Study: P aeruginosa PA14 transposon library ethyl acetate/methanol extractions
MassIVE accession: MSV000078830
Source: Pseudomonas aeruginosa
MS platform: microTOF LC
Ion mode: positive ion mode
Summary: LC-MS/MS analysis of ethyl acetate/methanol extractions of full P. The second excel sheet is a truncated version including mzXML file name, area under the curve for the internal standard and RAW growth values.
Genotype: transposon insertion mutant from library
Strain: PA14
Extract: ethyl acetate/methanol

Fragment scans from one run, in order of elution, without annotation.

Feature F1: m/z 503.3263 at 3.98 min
msms = [(244.1706,100),(260.1666,63),(245.1762,22),(261.1595,6),(135.1149,5),(153.1273,5),(159.0663,5),(189.1396,4),(183.0876,4)]

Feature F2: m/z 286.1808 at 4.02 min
msms = [(286.1783,100),(159.0665,66),(198.0943,50),(184.0733,41),(172.0766,40),(162.0553,28),(158.0589,22),(185.0784,21),(186.0848,19),(199.1004,17),(183.0633,14),(175.0610,14),(212.1044,10),(226.1193,10),(173.0771,9),(240.1311,8),(189.0695,8),(202.0937,7),(176.0683,7),(268.1643,7),(146.0593,6),(270.1843,6),(160.0776,5),(130.0382,5),(169.1003,4),(167.0757,4),(156.0754,4),(200.0810,4)]

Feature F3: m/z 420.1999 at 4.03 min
msms = [(276.1613,100),(289.0081,40),(307.0236,32),(274.1417,27),(191.0553,17),(420.2028,17),(174.0512,15),(320.9951,13),(175.0694,12),(293.0035,11),(267.9690,11),(115.0294,10),(202.0760,9),(193.0606,9),(229.1271,9),(192.0557,9),(216.0989,8),(249.9638,8),(275.1455,8),(301.0446,8),(210.9946,8),(290.0216,7),(305.0391,7),(322.0237,7),(332.9772,7),(272.9767,7),(262.8880,7),(388.1826,7)]

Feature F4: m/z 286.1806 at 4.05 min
msms = [(286.1823,100),(159.0670,90),(186.0874,49),(184.0729,41),(162.0542,40),(198.0916,36),(175.0641,25),(226.1189,20),(172.0749,20),(200.0980,20),(174.0524,18),(212.1032,17),(173.0770,17),(158.0557,15),(199.1006,14),(160.0720,14),(183.0645,14),(185.0786,13),(146.0560,11),(156.0825,11),(188.0665,11),(214.1186,10),(197.0844,10),(176.0714,10),(240.1266,9),(129.0716,8),(202.0874,6),(119.0771,6)]

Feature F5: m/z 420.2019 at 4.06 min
msms = [(276.1589,100),(289.0117,52),(307.0173,43),(175.0664,18),(187.9897,13),(146.0638,10),(219.1642,9),(192.9759,9),(185.0766,8),(198.1237,8),(259.9507,8),(333.9878,8),(253.0195,8),(278.1612,8),(246.1620,8),(302.9385,8),(209.9957,7),(228.1336,7),(192.0698,7),(203.0980,7),(290.0214,7),(401.1615,7),(191.0564,7),(250.9655,7),(277.1676,7),(284.9850,7),(295.1785,7),(321.0062,7)]

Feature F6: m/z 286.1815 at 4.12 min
msms = [(286.1809,100),(159.0689,85),(198.0900,61),(184.0734,47),(175.0625,35),(162.0543,30),(172.0755,28),(158.0582,24),(186.0837,24),(185.0793,16),(176.0732,16),(240.1397,14),(183.0723,14),(188.0695,13),(212.1068,12),(160.0703,11),(226.1195,10),(199.0974,9),(132.0440,8),(145.0476,7),(170.0619,7),(146.0605,6),(144.0436,5),(173.0830,5),(200.0964,5),(254.1536,4),(174.0453,4),(211.0982,4)]

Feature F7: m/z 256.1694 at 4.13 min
msms = [(186.0548,100),(175.0661,56),(184.0749,39),(256.1676,33),(188.0695,27),(172.0738,26),(159.0683,25),(174.0528,19),(176.0665,16),(147.0707,15),(198.0916,10),(154.0663,10),(117.0547,9),(146.0686,9),(200.1564,8),(183.0615,8),(226.0395,8),(214.0794,8),(202.0818,7),(185.0851,6),(200.0752,6),(130.0654,6),(156.0744,6),(198.9229,6),(118.0706,6),(184.1670,6),(188.9728,6),(160.0732,5)]

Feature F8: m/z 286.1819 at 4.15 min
msms = [(286.1804,100),(159.0668,72),(184.0755,35),(198.0931,31),(175.0617,27),(162.0556,23),(199.0934,18),(172.0767,16),(158.0587,13),(186.0877,11),(183.0685,10),(185.0798,10),(188.0675,9),(160.0739,8),(146.0598,8),(212.1055,7),(156.0815,6),(130.0637,5),(240.1381,5),(284.1927,5),(202.0858,5),(176.0705,4),(270.1866,4),(144.0452,4),(145.0565,4),(171.0683,4),(174.0600,4),(210.0960,4)]

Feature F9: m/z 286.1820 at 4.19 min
msms = [(286.1825,100),(159.0683,51),(184.0759,38),(198.0924,31),(172.0770,19),(162.0547,17),(183.0681,15),(175.0628,15),(158.0594,12),(185.0832,10),(212.1060,10),(188.0726,9),(199.0950,9),(176.0726,8),(202.0891,7),(226.1244,7),(240.1433,6),(146.0600,6),(268.1674,5),(186.0832,5),(173.0814,5),(174.0598,5),(156.0827,4),(147.0681,4),(196.0740,3),(160.0690,3),(155.0675,3),(144.0485,3)]

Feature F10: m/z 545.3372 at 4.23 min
msms = [(286.1806,100),(288.1974,44),(287.1840,15),(272.2016,11),(270.1866,9),(260.1689,8),(198.0896,6)]

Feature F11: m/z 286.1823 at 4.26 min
msms = [(286.1820,100),(198.0915,46),(159.0692,44),(184.0766,35),(175.0621,18),(183.0677,18),(162.0552,18),(172.0758,15),(186.0859,15),(158.0604,13),(185.0819,11),(212.1061,10),(199.0976,9),(240.1375,7),(174.0576,6),(176.0731,6),(160.0744,6),(226.1233,6),(188.0692,5),(146.0594,5),(268.1720,4),(202.0835,3),(144.0447,3),(241.1405,3),(284.1975,3),(163.0571,3),(147.0689,2),(156.0795,2)]

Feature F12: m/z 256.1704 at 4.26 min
msms = [(159.0673,100),(172.0750,78),(186.0568,71),(175.0636,55),(184.0756,53),(185.0827,40),(256.1682,37),(146.0699,19),(130.0701,18),(188.0691,17),(198.0943,14),(168.0876,14),(158.0559,12),(170.0604,10),(173.0781,9),(169.0867,9),(174.0598,8),(204.9831,8),(200.0714,7),(199.0673,7),(234.9426,7),(133.0486,7),(160.0781,7),(187.0968,6),(192.0702,6),(252.9490,6),(147.0718,6),(142.0706,6)]

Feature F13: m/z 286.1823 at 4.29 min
msms = [(286.1805,100),(198.0910,53),(159.0682,50),(184.0758,34),(172.0751,24),(162.0543,23),(158.0583,22),(175.0627,16),(240.1374,11),(183.0670,11),(185.0822,10),(176.0699,10),(174.0563,8),(160.0710,7),(199.0997,7),(188.0706,7),(212.1072,6),(186.0826,6),(130.0665,6),(173.0808,5),(226.1235,5),(146.0604,5),(200.0732,5),(156.0801,4),(268.1694,3),(270.1828,3),(144.0499,2),(116.0489,2)]

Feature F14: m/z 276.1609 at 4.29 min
msms = [(175.0639,100),(274.1830,74),(276.1603,35),(159.0682,28),(188.0715,23),(202.0875,15),(147.0692,11),(176.0655,11),(186.0909,10),(172.0736,10),(146.0596,7),(189.0757,7),(162.0530,7),(273.2016,7),(160.0732,6)]

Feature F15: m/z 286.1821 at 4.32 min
msms = [(286.1813,100),(159.0686,91),(198.0925,32),(162.0562,28),(184.0766,28),(175.0630,23),(186.0864,21),(172.0758,18),(158.0615,14),(183.0687,13),(199.0956,10),(212.1074,9),(185.0828,8),(160.0741,7),(176.0709,7),(188.0709,7),(226.1223,6),(174.0560,5),(240.1382,5),(146.0595,4),(173.0825,4),(284.1982,4),(202.0889,4)]

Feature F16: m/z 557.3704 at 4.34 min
msms = [(270.1856,100),(286.1811,93),(272.1995,88),(288.1964,42),(271.1860,35),(273.1951,18),(287.1862,18),(289.2003,13),(300.1909,9),(298.2170,8),(296.1982,7),(511.5242,7),(266.9758,6),(201.0415,6),(338.0841,6),(159.0628,6),(260.1771,6),(306.2985,6),(421.1550,5),(284.1974,5),(223.0408,5),(461.3119,5),(172.0807,5),(442.2775,5),(310.2041,5),(361.1548,5),(216.1084,4),(365.1998,4)]

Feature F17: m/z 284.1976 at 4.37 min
msms = [(198.0914,100),(159.0688,81),(184.0751,80),(158.0587,39),(185.0842,35),(175.0627,34),(162.0553,31),(183.0668,28),(172.0752,26),(284.2000,19),(199.0946,18),(188.0721,18),(174.0533,18),(212.1084,16),(240.1398,16),(176.0666,13),(156.0769,10),(186.0619,10),(160.0768,10),(146.0591,9),(130.0668,8),(268.1703,8),(224.1069,8),(210.0913,7),(132.0444,7),(202.0834,7),(173.0860,6),(170.0622,6)]

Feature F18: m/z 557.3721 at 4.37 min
msms = [(270.1848,100),(272.1991,61),(288.1962,60),(286.1792,38),(271.1937,20),(273.2050,19),(289.1959,16),(287.1873,16),(284.2031,10),(156.0826,6),(187.0852,4)]

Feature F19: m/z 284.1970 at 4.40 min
msms = [(198.0910,100),(159.0678,91),(184.0760,71),(186.0601,36),(172.0766,32),(160.0748,27),(158.0589,22),(162.0551,22),(183.0692,20),(185.0835,19),(284.1985,19),(226.1241,18),(240.1384,18),(175.0605,17),(212.1081,17),(199.0959,15),(146.0613,14),(174.0572,11),(176.0688,11),(197.0864,10),(268.1728,9),(188.0695,9),(156.0830,8),(132.0430,7),(144.0440,7),(130.0639,7),(170.0679,6),(202.0878,6)]

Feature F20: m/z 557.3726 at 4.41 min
msms = [(270.1858,100),(272.2014,68),(288.1969,55),(286.1831,51),(271.1844,11),(273.2044,9),(289.1985,7),(287.1777,5),(284.1882,4),(298.2065,4)]

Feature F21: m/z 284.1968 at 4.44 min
msms = [(198.0917,100),(184.0768,62),(159.0690,47),(175.0618,27),(172.0754,26),(183.0680,23),(158.0605,22),(186.0599,21),(162.0559,19),(146.0591,18),(226.1261,17),(199.0980,17),(240.1403,16),(185.0829,13),(174.0548,12),(188.0722,12),(176.0718,11),(268.1710,11),(160.0744,10),(202.0882,9),(212.1056,9),(284.2002,8),(210.0905,7),(197.0822,6),(156.0806,5),(196.0769,5),(130.0655,5)]

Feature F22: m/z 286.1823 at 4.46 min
msms = [(286.1818,100),(159.0691,69),(198.0922,43),(184.0756,33),(162.0560,25),(186.0871,18),(175.0631,18),(172.0761,18),(183.0687,13),(158.0604,12),(212.1073,9),(199.0966,8),(185.0812,8),(240.1380,7),(174.0546,7),(160.0732,6),(176.0699,6),(226.1233,6),(173.0838,5),(130.0662,5),(146.0581,4),(188.0717,4),(200.1027,3),(156.0786,3),(144.0453,3)]

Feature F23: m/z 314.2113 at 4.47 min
msms = [(314.2112,100),(159.0694,45),(172.0762,31),(176.0734,29),(162.0552,29),(184.0764,25),(160.0761,19),(198.0896,17),(185.0761,15),(175.0648,15),(158.0619,13),(312.1917,13),(196.0837,11),(146.0564,11),(216.1029,11),(225.1117,11),(296.2153,9),(197.0808,8),(183.0770,8),(212.1031,8),(173.0828,7),(245.1137,7),(186.0649,5),(228.1348,5),(230.1175,5),(200.0727,5),(202.0915,5),(168.0827,5)]

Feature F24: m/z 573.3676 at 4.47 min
msms = [(286.1799,100),(288.1955,52),(287.1868,28),(289.1979,13)]

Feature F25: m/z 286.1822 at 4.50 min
msms = [(286.1819,100),(159.0687,63),(198.0918,37),(184.0755,37),(172.0769,19),(162.0562,18),(175.0630,18),(183.0682,10),(185.0821,10),(158.0621,9),(160.0735,8),(199.0959,8),(212.1081,7),(146.0600,6),(186.0835,6),(240.1404,6),(188.0704,6),(176.0706,5),(174.0562,5),(226.1227,5),(130.0652,4),(156.0826,4),(270.1857,4),(200.1000,3),(173.0839,3),(147.0681,3),(202.0866,3),(284.2011,3)]

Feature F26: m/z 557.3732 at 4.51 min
msms = [(286.1808,100),(270.1863,97),(272.1999,96),(288.1963,51),(287.1843,22),(271.1893,21),(273.2023,14),(289.1981,8),(159.0676,8),(184.0787,6),(176.0674,5),(339.3521,4),(172.0759,4)]

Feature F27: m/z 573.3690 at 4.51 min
msms = [(286.1800,100),(288.1963,51),(287.1856,18),(284.2029,10),(289.2004,8),(300.1981,5)]

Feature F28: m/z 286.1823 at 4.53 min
msms = [(286.1796,100),(159.0691,61),(198.0918,48),(184.0761,39),(175.0615,23),(172.0760,22),(162.0546,22),(284.2008,14),(183.0690,12),(158.0600,11),(188.0709,10),(186.0843,10),(199.0970,10),(185.0834,10),(160.0731,9),(212.1078,7),(240.1374,7),(173.0812,6),(226.1216,5),(146.0608,5),(174.0564,5),(147.0678,5),(171.0690,4),(176.0716,4),(156.0809,4),(270.1863,3),(202.0869,3),(130.0650,3)]

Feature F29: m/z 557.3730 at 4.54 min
msms = [(270.1875,100),(272.2020,66),(286.1801,62),(288.1966,42),(271.1899,37),(287.1891,20),(284.2005,14),(273.2062,12),(289.1900,7),(198.0881,5)]

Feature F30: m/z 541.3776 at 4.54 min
msms = [(270.1861,100),(272.2002,61),(271.1904,19),(273.2044,8)]

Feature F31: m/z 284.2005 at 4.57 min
msms = [(198.0913,100),(159.0680,83),(184.0760,57),(284.2002,54),(186.0610,42),(185.0833,32),(175.0631,24),(172.0760,22),(176.0690,19),(146.0639,19),(160.0738,19),(183.0657,18),(162.0562,17),(240.1432,17),(188.0719,16),(226.1255,14),(199.1009,11),(212.1068,10),(174.0535,9),(171.0654,9),(158.0594,8),(202.0887,6),(156.0794,5),(170.0571,5),(227.1246,5),(200.0830,5),(216.0994,4),(196.0751,4)]

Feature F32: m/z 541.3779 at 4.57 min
msms = [(270.1858,100),(272.2010,96),(271.1895,17),(273.2042,11)]

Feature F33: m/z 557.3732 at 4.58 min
msms = [(272.2028,100),(270.1867,98),(288.1971,48),(271.1893,19),(273.2046,13),(286.1785,11),(159.0661,7),(173.0859,5),(284.2068,5),(289.1970,5),(287.1830,4)]

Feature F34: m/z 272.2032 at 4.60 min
msms = [(272.2022,100),(159.0691,35),(172.0756,18),(270.1862,17),(184.0763,11),(185.0821,7),(160.0736,5),(173.0826,3),(186.0868,3),(175.0624,2)]

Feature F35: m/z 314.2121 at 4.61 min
msms = [(314.2101,100),(159.0682,58),(172.0752,29),(184.0746,22),(175.0642,18),(160.0745,13),(216.1027,13),(296.2010,9),(162.0575,9),(312.2022,7),(183.0662,7),(198.0949,7),(188.0702,7),(202.0869,7),(196.0739,6),(210.0916,6),(158.0600,5),(173.0847,5),(176.0726,5),(146.0619,5),(230.1182,4),(212.1064,4),(185.0838,4),(186.0880,4),(174.0550,3),(200.1044,3),(145.0533,3),(189.0749,2)]

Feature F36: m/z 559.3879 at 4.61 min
msms = [(272.2023,100),(288.1960,83),(270.1860,50),(289.1984,21),(273.2029,17),(271.1859,6),(110.0733,5),(300.1871,4)]

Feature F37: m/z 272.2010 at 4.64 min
msms = [(272.2003,100),(270.1864,34),(159.0686,33),(184.0752,20),(172.0767,14),(185.0815,9),(186.0841,7),(175.0651,4),(173.0819,4),(168.0800,4),(160.0746,3),(146.0581,3),(130.0657,3),(189.0784,2),(198.0881,2),(200.1040,2),(176.0612,2),(188.0704,2)]

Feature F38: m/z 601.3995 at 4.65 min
msms = [(314.2122,100),(288.1948,57),(315.2071,15),(312.2002,9),(159.0652,7),(289.1949,6),(160.0816,6)]

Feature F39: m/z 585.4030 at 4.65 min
msms = [(298.2151,100),(288.1938,57),(299.2155,28),(296.1992,17),(300.2036,15),(289.2019,10),(272.2062,8),(159.0705,6),(314.2085,5),(270.1860,5),(158.0558,4),(284.1896,4)]

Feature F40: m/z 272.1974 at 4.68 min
msms = [(272.2000,100),(270.1857,29),(159.0664,24),(175.0612,23),(172.0738,15),(184.0747,12),(186.0595,12),(185.0824,12),(146.0563,7),(160.0737,7),(176.0670,6),(188.0683,4),(174.0615,3),(216.1179,3),(198.0826,3),(161.0852,2),(168.0826,2),(187.0490,2),(241.1380,2),(256.1366,2),(124.1094,2),(182.0888,2),(202.0914,2),(209.9869,2),(173.0773,2),(132.0506,2),(158.0639,2),(147.0712,2)]

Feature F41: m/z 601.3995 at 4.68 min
msms = [(314.2129,100),(288.1967,58),(289.1997,22),(315.2144,17),(316.2176,10),(186.0928,5),(581.5551,5),(312.1952,5),(214.1266,4),(290.2065,4)]

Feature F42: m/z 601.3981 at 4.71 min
msms = [(314.2093,100),(288.1952,22),(315.2147,13),(312.2007,12),(316.2195,9),(296.2181,7),(184.0726,7),(145.0875,5),(185.0830,5),(289.2105,5),(174.0600,4),(211.1247,4),(274.1792,4)]

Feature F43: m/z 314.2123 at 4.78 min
msms = [(314.2110,100),(159.0683,60),(184.0755,40),(172.0772,32),(185.0800,18),(175.0618,17),(162.0551,12),(188.0699,12),(198.0908,11),(312.1991,10),(186.0870,10),(160.0740,9),(146.0592,8),(158.0605,8),(210.0895,7),(296.2015,7),(196.0779,7),(176.0683,6),(183.0678,6),(202.0852,5),(197.0829,5),(199.0966,5),(216.1021,4),(212.1032,4),(174.0552,4),(230.1191,4),(173.0822,4),(130.0702,3)]

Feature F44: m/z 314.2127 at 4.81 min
msms = [(314.2129,100),(159.0678,55),(172.0768,29),(184.0752,20),(175.0625,17),(160.0741,14),(198.0910,13),(162.0556,12),(158.0591,11),(296.2013,10),(216.1052,10),(188.0717,10),(185.0812,8),(196.0767,7),(183.0688,6),(186.0906,6),(174.0553,6),(146.0606,6),(173.0803,5),(176.0703,5),(212.1068,5),(210.0943,4),(200.1043,4),(202.0854,4),(199.0978,3),(177.0729,3),(132.0439,3),(130.0686,3)]

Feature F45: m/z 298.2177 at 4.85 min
msms = [(298.2173,100),(159.0689,42),(172.0765,30),(296.2010,26),(184.0738,16),(185.0832,8),(173.0798,7),(198.0886,6),(186.0889,6),(175.0611,5),(210.0934,5),(211.0950,5),(160.0719,4),(214.1180,4),(176.0676,4),(183.0668,3),(158.0612,3),(188.0703,3),(197.0811,2),(225.1132,2),(199.0908,2),(224.1107,2),(212.1093,2),(145.0530,2),(200.1073,2),(174.0915,2)]

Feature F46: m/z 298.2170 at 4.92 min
msms = [(298.2175,100),(184.0766,31),(159.0692,27),(172.0782,18),(185.0839,11),(186.0915,9),(183.0708,7),(296.1926,6),(160.0710,6),(198.0938,6),(173.0800,4),(210.0922,4),(168.0907,2),(199.1257,2),(174.0622,2),(145.0491,2),(156.0750,2),(182.0975,2),(171.0541,2),(130.0706,2),(146.0641,2),(158.0560,2),(176.0756,2),(216.0993,1),(228.1439,1),(188.8508,1)]

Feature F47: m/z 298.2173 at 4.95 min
msms = [(298.2175,100),(184.0757,44),(159.0686,35),(185.0829,24),(172.0765,20),(186.0894,9),(160.0709,8),(173.0822,7),(296.2026,5),(210.0909,5),(168.0813,4),(198.0871,3),(175.0599,3),(146.0583,3),(188.0681,3),(211.0992,2),(144.0757,2),(183.0631,2)]

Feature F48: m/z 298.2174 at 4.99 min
msms = [(298.2181,100),(159.0681,29),(184.0761,28),(185.0827,17),(172.0759,14),(186.0886,6),(296.2046,6),(198.0919,4),(210.0923,4),(173.0820,3),(160.0749,3),(168.0804,2),(199.0941,2),(175.0606,2),(242.1510,1),(158.0603,1),(145.0484,1)]

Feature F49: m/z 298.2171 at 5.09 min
msms = [(298.2175,100),(159.0690,25),(184.0754,22),(185.0817,17),(172.0742,14),(186.0855,14),(168.0813,4),(173.0818,4),(130.0659,3),(199.0915,3),(160.0759,2),(170.0706,2),(228.1368,2),(183.0656,2),(187.0920,2),(188.0760,1),(213.1112,1),(284.8027,1),(178.0466,1),(198.0932,1),(200.1140,1),(282.1841,1),(147.0672,1),(155.9395,1),(169.0840,1),(210.0886,1),(254.1467,1),(158.0560,1)]

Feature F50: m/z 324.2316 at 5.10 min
msms = [(324.2337,100),(172.0772,45),(198.0889,43),(160.0722,25),(199.0906,22),(184.0745,16),(200.0988,16),(190.0351,15),(159.0642,13),(120.0461,12),(173.0858,11),(186.0951,11),(185.0864,11),(212.0239,10),(252.1387,8),(180.0423,7),(175.0536,7),(211.1008,7),(183.0629,7),(240.1197,6),(297.1098,6),(210.0999,6),(177.0411,5),(178.0262,5),(201.0869,5),(163.0389,5),(170.0967,5),(168.0826,5)]

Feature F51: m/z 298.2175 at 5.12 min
msms = [(298.2177,100),(184.0766,27),(159.0680,23),(185.0825,18),(172.0774,11),(186.0897,4),(198.0913,3),(168.0827,3),(173.0817,3)]
